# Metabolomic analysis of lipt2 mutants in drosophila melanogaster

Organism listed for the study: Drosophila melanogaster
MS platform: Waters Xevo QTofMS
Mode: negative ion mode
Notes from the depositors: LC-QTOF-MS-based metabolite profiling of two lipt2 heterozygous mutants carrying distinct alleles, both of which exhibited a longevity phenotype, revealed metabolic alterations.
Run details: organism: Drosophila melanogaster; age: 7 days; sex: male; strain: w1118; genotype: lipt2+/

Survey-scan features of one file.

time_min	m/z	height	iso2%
17.32	244.964	7.1e0	-
17.33	235.955	4.1e0	-
17.34	128.001	5.1e0	-
17.34	238.993	2.0e0	-
17.35	91.007	5.1e0	-
17.37	231.974	8.1e0	-
17.40	119.037	1.2e1	-
17.41	96.963	2.0e0	-
17.44	134.045	3.0e0	-
17.48	117.928	3.0e0	-
17.51	159.947	2.0e0	-
17.53	179.017	6.1e0	-
17.54	142.978	1.4e1	-
17.54	184.967	5.3e0	-
17.55	217.954	4.1e0	-
17.56	174.954	5.1e0	-
17.60	142.020	7.1e0	-
17.62	218.009	5.1e0	-
17.67	119.034	1.5e1	-
17.67	116.925	8.1e0	-
17.68	116.931	8.1e0	-
17.68	182.963	5.1e0	-
17.70	60.020	3.0e0	-
17.76	218.005	5.7e0	-
17.79	142.978	1.0e1	-
17.81	102.957	6.1e0	-
17.88	218.009	6.1e0	-
17.88	174.956	2.0e0	-
17.89	188.967	8.1e0	-
17.89	60.017	5.1e0	-
17.91	102.958	5.1e0	-
17.93	142.020	1.2e1	-
17.96	299.008	6.1e0	-
17.97	142.973	1.2e1	-
18.04	240.970	1.3e1	-
18.04	188.978	6.1e0	-
18.05	89.028	4.1e0	-
18.08	128.961	5.8e0	-
18.08	182.962	4.1e0	-
18.09	128.008	3.0e0	-
